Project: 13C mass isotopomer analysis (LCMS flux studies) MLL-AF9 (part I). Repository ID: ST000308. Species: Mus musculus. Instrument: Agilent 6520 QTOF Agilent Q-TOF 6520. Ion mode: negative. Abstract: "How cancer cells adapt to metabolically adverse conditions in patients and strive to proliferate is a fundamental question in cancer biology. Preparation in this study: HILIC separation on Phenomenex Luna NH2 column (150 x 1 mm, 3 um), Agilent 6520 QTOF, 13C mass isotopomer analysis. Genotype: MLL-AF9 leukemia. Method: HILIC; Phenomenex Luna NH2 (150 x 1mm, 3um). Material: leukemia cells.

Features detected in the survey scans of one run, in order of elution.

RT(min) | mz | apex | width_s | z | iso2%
29.35 | 982.278 | 1.5e3 | 35 | - | -
29.35 | 780.540 | 1.2e3 | 7 | - | -
29.35 | 304.062 | 1.1e3 | 13 | - | -
29.36 | 770.195 | 3.6e3 | 51 | - | -
29.36 | 359.115 | 1.4e3 | 28 | - | -
29.36 | 527.302 | 1.3e3 | 23 | - | -
29.36 | 288.069 | 1.2e3 | 8 | - | -
29.38 | 907.273 | 1.5e3 | 35 | - | -
29.38 | 687.528 | 1.3e3 | 16 | - | -
29.41 | 330.081 | 2.0e3 | 36 | - | -
29.41 | 762.532 | 2.0e3 | 47 | - | -
29.41 | 751.517 | 1.4e3 | 17 | - | -
29.43 | 345.087 | 4.3e3 | 300 | - | -
29.43 | 890.587 | 4.0e3 | 91 | - | -
29.43 | 682.577 | 1.4e3 | 39 | - | -
29.43 | 471.262 | 1.3e3 | 11 | - | -
29.43 | 617.420 | 1.3e3 | 6 | - | -
29.43 | 273.153 | 1.2e3 | 22 | - | -
29.45 | 326.034 | 3.3e3 | 208 | - | -
29.45 | 779.534 | 1.2e3 | 5 | - | -
29.46 | 366.266 | 2.8e3 | 55 | - | -
29.46 | 328.031 | 1.6e3 | 23 | - | -
29.46 | 740.208 | 1.4e3 | 13 | - | -
29.46 | 329.284 | 1.3e3 | 13 | - | -
29.46 | 605.299 | 1.2e3 | 26 | - | -
29.48 | 740.202 | 1.2e3 | 45 | 1 | -
29.50 | 347.087 | 1.8e3 | 8 | - | -
29.51 | 603.295 | 2.0e3 | 33 | - | -
29.51 | 779.523 | 1.3e3 | 9 | - | -
29.53 | 576.495 | 3.0e3 | 111 | - | -
29.53 | 739.204 | 2.5e3 | 36 | - | -
29.53 | 423.092 | 2.3e3 | 121 | - | -
29.53 | 504.097 | 2.0e3 | 78 | - | -
29.53 | 774.156 | 2.0e3 | 72 | - | -
29.53 | 799.557 | 1.3e3 | 93 | - | -
29.53 | 764.547 | 1.2e3 | 23 | - | -
29.55 | 658.575 | 1.6e3 | 12 | - | -
29.55 | 787.228 | 1.3e3 | 46 | - | -
29.55 | 753.495 | 1.2e3 | 7 | - | -
29.55 | 487.271 | 1.2e3 | 15 | - | -
29.56 | 784.248 | 3.1e3 | 42 | - | -
29.56 | 786.245 | 1.9e3 | 36 | 1 | -
29.58 | 575.498 | 2.7e3 | 117 | - | -
29.58 | 467.136 | 1.8e3 | 42 | - | -
29.58 | 793.565 | 1.4e3 | 143 | - | -
29.58 | 780.534 | 1.2e3 | 7 | - | -
29.60 | 271.099 | 2.3e3 | 86 | - | -
29.60 | 359.117 | 1.4e3 | 72 | - | -
29.61 | 785.245 | 3.7e3 | 40 | - | -
29.61 | 772.196 | 1.6e3 | 14 | - | -
29.61 | 681.561 | 1.3e3 | 9 | - | -
29.63 | 737.208 | 3.4e3 | 44 | 1 | -
29.65 | 297.151 | 2.4e3 | 60 | - | -
29.65 | 577.496 | 1.3e3 | 77 | - | -
29.65 | 564.227 | 1.2e3 | 38 | - | -
29.65 | 832.620 | 1.2e3 | 11 | - | -
29.66 | 289.059 | 2.8e3 | 239 | - | -
29.66 | 519.263 | 2.3e3 | 58 | - | -
29.66 | 577.123 | 1.2e3 | 26 | - | -
29.68 | 565.227 | 3.5e3 | 61 | - | -
29.68 | 423.096 | 2.0e3 | 8 | - | -
29.68 | 392.294 | 1.6e3 | 21 | - | -
29.68 | 459.020 | 1.4e3 | 24 | - | -
29.70 | 779.537 | 1.4e3 | 9 | - | -
29.70 | 687.525 | 1.2e3 | 10 | - | -
29.71 | 593.132 | 1.8e3 | 118 | - | -
29.71 | 645.452 | 1.6e3 | 9 | - | -
29.71 | 329.287 | 1.4e3 | 25 | - | -
29.71 | 762.539 | 1.4e3 | 10 | - | -
29.71 | 424.097 | 1.2e3 | 53 | - | -
29.71 | 767.550 | 1.1e3 | 46 | - | -
29.71 | 329.148 | 1.1e3 | 16 | - | -
29.73 | 543.103 | 1.4e3 | 57 | - | -
29.73 | 568.220 | 1.2e3 | 19 | - | -
29.75 | 804.568 | 1.7e3 | 133 | - | -
29.75 | 850.634 | 1.5e3 | 62 | - | -
29.75 | 328.035 | 1.2e3 | 7 | - | -
29.75 | 128.034 | 1.2e3 | 30 | - | -
29.76 | 566.222 | 1.5e3 | 9 | - | -
29.76 | 577.501 | 1.1e3 | 18 | - | -
29.78 | 1103.217 | 1.1e3 | 23 | 1 | -
29.80 | 248.043 | 2.0e3 | 81 | - | -
29.80 | 672.480 | 1.9e3 | 14 | - | -
29.80 | 575.118 | 1.7e3 | 61 | - | -
29.80 | 249.973 | 1.2e3 | 10 | - | -
29.80 | 505.096 | 1.1e3 | 35 | - | -
29.81 | 794.310 | 4.2e3 | 45 | - | -
29.81 | 830.573 | 1.2e3 | 49 | - | -
29.83 | 868.594 | 1.4e3 | 52 | - | -
29.83 | 321.075 | 1.2e3 | 30 | - | -
29.85 | 997.018 | 1.8e3 | 15 | - | -
29.85 | 856.300 | 1.4e3 | 42 | - | -
29.86 | 824.581 | 1.7e3 | 32 | 1 | -
29.86 | 527.309 | 1.5e3 | 31 | - | -
29.86 | 312.171 | 1.5e3 | 101 | - | -
29.86 | 933.262 | 1.5e3 | 38 | 1 | -
29.86 | 852.515 | 1.3e3 | 26 | 1 | -
29.86 | 779.532 | 1.3e3 | 22 | - | -
29.86 | 328.029 | 1.2e3 | 7 | - | -
29.88 | 795.310 | 2.7e3 | 44 | 1 | -
29.88 | 687.609 | 1.2e3 | 9 | - | -
29.88 | 691.488 | 1.1e3 | 31 | - | -
29.90 | 316.062 | 1.5e3 | 137 | - | -
29.91 | 751.524 | 1.3e3 | 6 | - | -
29.91 | 372.133 | 1.3e3 | 68 | - | -
29.91 | 802.575 | 1.2e3 | 24 | - | -
29.91 | 678.503 | 1.2e3 | 16 | - | -
29.95 | 756.473 | 1.6e3 | 119 | - | -
29.95 | 830.559 | 1.3e3 | 6 | - | -
29.95 | 577.119 | 1.2e3 | 16 | - | -
29.96 | 1041.247 | 1.7e3 | 61 | - | -
29.98 | 582.075 | 1.5e3 | 53 | 1 | -
29.98 | 389.120 | 1.4e3 | 50 | - | -
30.00 | 1043.247 | 1.7e3 | 71 | - | -
30.00 | 864.610 | 1.4e3 | 10 | - | -
30.00 | 683.572 | 1.3e3 | 17 | - | -
30.00 | 572.480 | 1.3e3 | 95 | - | -
30.03 | 752.532 | 1.6e3 | 28 | - | -
30.03 | 950.222 | 1.3e3 | 62 | - | -
30.03 | 857.283 | 1.3e3 | 77 | - | -
30.03 | 663.527 | 1.3e3 | 5 | - | -
30.05 | 261.055 | 2.8e3 | 185 | - | -
30.05 | 329.092 | 2.5e3 | 121 | - | -
30.05 | 814.561 | 2.5e3 | 50 | - | -
30.05 | 260.917 | 2.1e3 | 18 | - | -
30.05 | 265.147 | 1.8e3 | 186 | - | -
30.06 | 297.151 | 2.6e3 | 83 | - | -
30.06 | 593.256 | 2.2e3 | 36 | 1 | 56
30.06 | 672.476 | 1.9e3 | 58 | - | -
30.11 | 303.077 | 1.1e3 | 56 | - | -
30.13 | 441.259 | 4.1e3 | 13 | 1 | -
30.13 | 849.612 | 3.7e3 | 34 | 1 | 27
30.13 | 279.231 | 1.2e3 | 56 | - | -
30.15 | 1102.336 | 2.1e3 | 32 | 1 | 73
30.15 | 329.921 | 1.5e3 | 88 | - | -
30.15 | 751.531 | 1.4e3 | 20 | - | -
30.16 | 677.515 | 2.9e3 | 146 | - | -
30.16 | 658.579 | 1.7e3 | 37 | - | -
30.16 | 1042.249 | 1.3e3 | 69 | - | -
30.18 | 643.439 | 1.3e3 | 6 | - | -
30.18 | 288.067 | 1.3e3 | 53 | - | -
30.18 | 328.033 | 1.3e3 | 39 | - | -
30.20 | 951.218 | 1.4e3 | 69 | - | -
30.20 | 643.433 | 1.4e3 | 66 | - | -
30.20 | 764.564 | 1.2e3 | 17 | - | -
30.20 | 415.176 | 1.2e3 | 112 | - | -
30.21 | 586.507 | 1.4e3 | 68 | - | -
30.21 | 313.907 | 1.1e3 | 47 | - | -
30.23 | 325.183 | 3.7e3 | 117 | - | -
30.23 | 864.615 | 1.2e3 | 6 | - | -
30.25 | 635.493 | 1.9e3 | 137 | 1 | -
30.25 | 256.235 | 1.3e3 | 93 | - | -
30.25 | 390.130 | 1.3e3 | 14 | - | -
30.25 | 276.051 | 1.1e3 | 15 | - | -
30.26 | 1101.334 | 2.4e3 | 34 | - | -
30.26 | 853.275 | 1.7e3 | 60 | - | -
30.28 | 892.251 | 3.7e3 | 75 | - | -
30.28 | 1103.317 | 1.9e3 | 5 | - | -
30.28 | 949.217 | 1.9e3 | 51 | - | -
30.28 | 697.481 | 1.7e3 | 59 | - | -
30.28 | 392.289 | 1.5e3 | 86 | - | -
30.28 | 753.523 | 1.1e3 | 18 | - | -
30.30 | 441.262 | 3.9e3 | 14 | - | -
30.30 | 345.090 | 3.7e3 | 8 | - | -
30.30 | 332.915 | 2.4e3 | 191 | - | -
30.30 | 347.088 | 1.9e3 | 54 | - | -
30.30 | 832.637 | 1.6e3 | 63 | - | -
30.30 | 815.566 | 1.3e3 | 56 | - | -
30.30 | 704.525 | 1.2e3 | 86 | - | -
30.30 | 288.069 | 1.2e3 | 19 | - | -
30.30 | 691.500 | 1.2e3 | 46 | - | -
30.31 | 669.457 | 1.4e3 | 47 | - | -
30.33 | 314.907 | 1.4e3 | 17 | - | -
30.36 | 657.515 | 1.6e3 | 8 | - | -
30.36 | 195.030 | 1.3e3 | 12 | - | -
30.38 | 339.199 | 2.2e3 | 199 | - | -
30.38 | 802.568 | 1.9e3 | 81 | - | -
30.38 | 235.179 | 1.8e3 | 8 | - | -
30.38 | 248.042 | 1.7e3 | 28 | - | -
30.38 | 863.620 | 1.3e3 | 10 | - | -
30.38 | 864.631 | 1.2e3 | 15 | 1 | -
30.40 | 260.918 | 2.4e3 | 212 | - | -
30.40 | 143.107 | 1.9e3 | 112 | - | -
30.40 | 444.237 | 1.6e3 | 11 | - | -
30.40 | 764.572 | 1.4e3 | 77 | - | -
30.40 | 859.264 | 1.2e3 | 47 | - | -
30.41 | 685.594 | 1.8e3 | 5 | - | -
30.41 | 752.536 | 1.6e3 | 42 | - | -
30.41 | 390.125 | 1.2e3 | 10 | - | -
30.43 | 330.080 | 2.4e3 | 104 | - | -
30.45 | 687.527 | 1.8e3 | 54 | - | -
30.46 | 561.318 | 2.4e3 | 132 | - | -
30.46 | 347.091 | 1.6e3 | 11 | - | -
30.48 | 903.304 | 2.7e3 | 57 | - | -
30.48 | 814.563 | 2.0e3 | 12 | - | -
30.48 | 687.602 | 1.4e3 | 29 | - | -
30.48 | 857.269 | 1.4e3 | 46 | - | -
30.50 | 727.530 | 3.3e3 | 226 | - | -
30.50 | 232.924 | 2.6e3 | 34 | - | -
30.50 | 893.252 | 2.0e3 | 69 | - | -
30.50 | 803.569 | 1.2e3 | 31 | - | -
30.50 | 775.550 | 1.2e3 | 8 | - | -
30.51 | 359.120 | 1.4e3 | 10 | - | -
30.55 | 657.523 | 1.4e3 | 8 | - | -
30.56 | 905.302 | 2.7e3 | 44 | 1 | -
30.56 | 271.155 | 2.2e3 | 68 | - | -
30.56 | 824.582 | 1.8e3 | 45 | - | -
30.56 | 390.130 | 1.2e3 | 93 | - | -
30.60 | 904.304 | 2.3e3 | 49 | - | -
30.61 | 704.520 | 1.5e3 | 11 | - | -
30.65 | 227.200 | 1.4e3 | 115 | - | -
30.65 | 643.432 | 1.3e3 | 46 | - | -
30.65 | 678.525 | 1.2e3 | 92 | - | -
30.66 | 466.144 | 2.3e3 | 33 | - | -
30.66 | 575.493 | 1.2e3 | 12 | - | -
30.68 | 804.575 | 1.5e3 | 63 | - | -
30.68 | 877.594 | 1.2e3 | 49 | - | -
30.70 | 423.093 | 1.6e3 | 30 | - | -
30.70 | 868.604 | 1.5e3 | 96 | - | -
30.70 | 195.032 | 1.3e3 | 110 | - | -
30.71 | 864.651 | 1.4e3 | 75 | - | -
30.71 | 733.565 | 1.3e3 | 73 | - | -
30.71 | 771.568 | 1.3e3 | 13 | - | -
30.71 | 501.250 | 1.2e3 | 16 | - | -
30.76 | 331.100 | 2.5e3 | 133 | - | -
30.78 | 249.974 | 1.5e3 | 155 | - | -
30.78 | 830.588 | 1.4e3 | 46 | - | -
30.80 | 317.090 | 1.3e3 | 10 | - | -
30.80 | 372.134 | 1.3e3 | 39 | - | -
30.80 | 772.559 | 1.2e3 | 42 | - | -
30.81 | 752.542 | 1.8e3 | 119 | - | -
30.81 | 444.235 | 1.3e3 | 10 | - | -
30.81 | 248.045 | 1.2e3 | 8 | - | -
30.81 | 669.454 | 1.2e3 | 63 | - | -
30.83 | 729.538 | 2.2e3 | 124 | 1 | -
30.85 | 580.080 | 1.9e3 | 250 | - | -
30.85 | 389.120 | 1.4e3 | 18 | - | -
30.86 | 779.555 | 1.2e3 | 12 | - | -
30.86 | 737.528 | 1.2e3 | 39 | - | -
30.90 | 422.109 | 1.2e3 | 131 | - | -
30.91 | 176.043 | 1.2e3 | 31 | - | -
30.93 | 271.099 | 2.0e3 | 79 | - | -
30.93 | 657.523 | 1.7e3 | 35 | - | -
30.93 | 586.508 | 1.4e3 | 60 | - | -
30.95 | 210.931 | 1.6e3 | 49 | - | -
30.96 | 136.936 | 1.2e3 | 129 | - | -
30.98 | 726.535 | 3.6e3 | 149 | - | -
30.98 | 274.053 | 2.4e3 | 15 | - | -
30.98 | 339.197 | 1.3e3 | 18 | - | -
31.00 | 832.631 | 1.4e3 | 9 | - | -
31.00 | 248.042 | 1.4e3 | 21 | - | -
31.03 | 688.601 | 1.3e3 | 22 | - | -
31.05 | 400.051 | 1.3e3 | 63 | - | -
31.05 | 852.629 | 1.1e3 | 9 | - | -
31.06 | 314.904 | 1.9e3 | 175 | - | -
31.06 | 779.563 | 1.3e3 | 46 | - | -
31.06 | 1163.304 | 1.3e3 | 94 | - | -
31.08 | 1161.304 | 1.2e3 | 95 | - | -
31.10 | 407.155 | 1.5e3 | 91 | - | -
31.11 | 329.921 | 1.3e3 | 110 | - | -
31.11 | 691.496 | 1.1e3 | 7 | - | -
31.13 | 176.045 | 1.1e3 | 31 | - | -
31.15 | 259.919 | 2.5e3 | 5 | - | -
31.15 | 401.045 | 1.9e3 | 148 | - | -
31.16 | 443.234 | 3.1e3 | 204 | 1 | -
31.16 | 466.137 | 2.3e3 | 11 | - | -
31.16 | 528.313 | 1.3e3 | 41 | - | -
31.16 | 328.032 | 1.2e3 | 69 | - | -
31.18 | 542.469 | 1.9e3 | 92 | - | -
31.18 | 830.589 | 1.8e3 | 62 | - | -
31.18 | 297.149 | 1.4e3 | 17 | - | -
31.20 | 276.931 | 2.1e3 | 80 | - | -
31.21 | 878.524 | 1.4e3 | 101 | - | -
31.23 | 248.045 | 1.7e3 | 24 | - | -
31.23 | 687.527 | 1.5e3 | 8 | - | -
31.23 | 829.588 | 1.2e3 | 21 | - | -
31.26 | 527.314 | 3.1e3 | 73 | - | -
31.26 | 829.597 | 1.3e3 | 46 | - | -
31.26 | 665.299 | 1.2e3 | 29 | - | -
31.28 | 775.562 | 2.2e3 | 80 | - | -
31.28 | 347.089 | 1.7e3 | 104 | - | -
31.30 | 121.028 | 1.2e3 | 32 | - | -
31.30 | 698.181 | 1.2e3 | 6 | - | -
31.33 | 791.543 | 3.9e3 | 97 | - | -
31.35 | 359.116 | 1.4e3 | 66 | - | -
31.35 | 317.095 | 1.2e3 | 19 | - | -
31.36 | 463.324 | 1.4e3 | 53 | - | -
31.36 | 654.560 | 1.3e3 | 139 | - | -
31.36 | 870.609 | 1.2e3 | 48 | - | -
31.38 | 439.282 | 2.5e3 | 107 | - | -
31.40 | 539.322 | 1.7e3 | 50 | 1 | -
31.45 | 771.569 | 1.4e3 | 105 | - | -
31.46 | 782.568 | 1.6e3 | 40 | - | -
31.46 | 880.523 | 1.2e3 | 78 | - | -
31.48 | 259.920 | 2.8e3 | 102 | - | -
31.48 | 792.562 | 2.7e3 | 239 | 1 | -
31.48 | 828.589 | 2.2e3 | 118 | - | -
31.48 | 525.142 | 1.4e3 | 41 | 1 | -
31.51 | 770.557 | 3.0e3 | 183 | - | -
31.53 | 392.290 | 1.3e3 | 74 | - | -
31.53 | 714.183 | 1.2e3 | 21 | - | -
31.55 | 774.559 | 4.0e3 | 112 | - | -
31.55 | 317.093 | 1.3e3 | 77 | - | -
31.55 | 802.577 | 1.2e3 | 60 | - | -
31.56 | 824.574 | 2.4e3 | 105 | - | -
31.56 | 805.985 | 2.1e3 | 113 | - | -
31.60 | 407.154 | 1.4e3 | 182 | - | -
31.60 | 313.909 | 1.2e3 | 7 | - | -
31.65 | 657.531 | 1.7e3 | 21 | - | -
31.65 | 198.953 | 1.4e3 | 130 | - | -
31.66 | 775.564 | 2.3e3 | 44 | 1 | 31
31.66 | 256.234 | 1.2e3 | 26 | - | -
31.68 | 423.091 | 1.5e3 | 26 | - | -
31.68 | 372.134 | 1.3e3 | 73 | - | -
31.71 | 861.641 | 1.6e3 | 195 | - | -
31.73 | 445.229 | 1.8e3 | 20 | 1 | -
31.78 | 736.531 | 2.2e3 | 122 | - | -
31.78 | 657.538 | 1.6e3 | 6 | - | -
31.78 | 316.063 | 1.3e3 | 48 | - | -
31.78 | 808.598 | 1.3e3 | 102 | - | -
31.80 | 663.527 | 1.7e3 | 133 | - | -
31.80 | 276.048 | 1.3e3 | 25 | - | -
31.83 | 687.585 | 1.8e3 | 24 | - | -
31.86 | 1027.361 | 2.1e3 | 95 | 1 | -
31.88 | 679.539 | 1.2e3 | 48 | - | -
31.91 | 288.067 | 1.4e3 | 80 | - | -
31.91 | 830.592 | 1.3e3 | 25 | - | -
31.93 | 370.240 | 1.2e3 | 8 | - | -
31.95 | 271.098 | 2.4e3 | 179 | - | -
31.95 | 997.017 | 1.5e3 | 27 | - | -
31.95 | 864.653 | 1.4e3 | 110 | - | -
31.95 | 729.546 | 1.4e3 | 29 | - | -
31.96 | 525.141 | 1.3e3 | 26 | - | -
31.98 | 331.917 | 1.4e3 | 38 | - | -
32.03 | 330.082 | 1.9e3 | 47 | - | -
32.03 | 248.044 | 1.5e3 | 44 | - | -
32.03 | 467.140 | 1.2e3 | 24 | - | -
32.05 | 276.930 | 2.0e3 | 140 | - | -
32.06 | 737.531 | 1.7e3 | 77 | - | -
32.06 | 445.229 | 1.6e3 | 12 | - | -
32.06 | 865.601 | 1.3e3 | 9 | - | -
32.06 | 805.601 | 1.2e3 | 32 | - | -
32.10 | 248.043 | 1.5e3 | 127 | - | -
32.11 | 261.054 | 2.0e3 | 34 | - | -
32.11 | 331.099 | 2.0e3 | 111 | - | -
32.11 | 851.661 | 1.2e3 | 77 | - | -
32.13 | 227.200 | 1.2e3 | 47 | - | -
32.13 | 665.305 | 1.2e3 | 13 | - | -
32.15 | 519.266 | 1.3e3 | 13 | - | -
32.16 | 389.123 | 1.2e3 | 29 | - | -
32.18 | 276.928 | 1.6e3 | 12 | - | -
32.20 | 776.565 | 1.3e3 | 68 | 1 | -
32.21 | 311.167 | 1.7e3 | 23 | - | -
32.21 | 249.974 | 1.3e3 | 88 | - | -
32.21 | 866.587 | 1.2e3 | 27 | - | -
32.23 | 658.575 | 2.1e3 | 161 | - | -
32.23 | 851.661 | 1.2e3 | 6 | - | -
32.23 | 332.089 | 1.1e3 | 30 | - | -
32.23 | 704.539 | 1.1e3 | 7 | - | -
32.25 | 423.090 | 1.7e3 | 15 | - | -
32.26 | 677.528 | 2.3e3 | 77 | - | -
32.31 | 235.180 | 2.2e3 | 126 | - | -
32.31 | 393.282 | 1.3e3 | 9 | - | -
32.33 | 657.530 | 1.9e3 | 11 | - | -
32.33 | 331.918 | 1.3e3 | 116 | - | -
32.35 | 757.557 | 2.1e3 | 114 | - | -
32.35 | 286.911 | 1.6e3 | 98 | - | -
32.35 | 792.559 | 1.4e3 | 9 | - | -
32.35 | 851.668 | 1.2e3 | 13 | - | -
32.36 | 649.471 | 1.3e3 | 104 | - | -
32.38 | 347.092 | 1.4e3 | 18 | - | -
32.40 | 336.897 | 1.5e3 | 129 | - | -
32.40 | 671.621 | 1.1e3 | 20 | - | -
32.41 | 271.154 | 1.4e3 | 11 | - | -
32.43 | 261.055 | 1.9e3 | 65 | - | -
32.45 | 807.602 | 1.2e3 | 18 | - | -
32.45 | 313.906 | 1.1e3 | 28 | - | -
32.46 | 755.554 | 4.2e3 | 139 | - | -
32.46 | 833.638 | 1.3e3 | 209 | - | -
32.48 | 628.542 | 1.9e3 | 241 | - | -
32.50 | 663.535 | 1.5e3 | 30 | - | -
32.51 | 331.102 | 1.8e3 | 12 | - | -
32.53 | 756.554 | 4.0e3 | 141 | - | -
32.53 | 539.321 | 1.4e3 | 72 | 1 | -
32.53 | 370.243 | 1.3e3 | 67 | - | -
32.55 | 445.225 | 1.6e3 | 26 | 1 | -
32.56 | 866.588 | 1.8e3 | 38 | - | -
32.56 | 658.567 | 1.6e3 | 8 | - | -
32.56 | 824.544 | 1.3e3 | 11 | - | -
32.56 | 704.556 | 1.3e3 | 79 | - | -
32.56 | 737.526 | 1.2e3 | 17 | 1 | -
32.56 | 400.050 | 1.2e3 | 32 | - | -
32.60 | 466.141 | 1.8e3 | 8 | - | -
32.60 | 519.273 | 1.6e3 | 24 | - | -
32.61 | 523.112 | 1.5e3 | 33 | - | -
32.63 | 210.931 | 1.9e3 | 98 | - | -
32.63 | 311.168 | 1.3e3 | 9 | - | -
32.66 | 329.092 | 2.5e3 | 123 | - | -
32.68 | 687.596 | 2.0e3 | 28 | - | -
32.71 | 260.916 | 2.0e3 | 16 | - | -
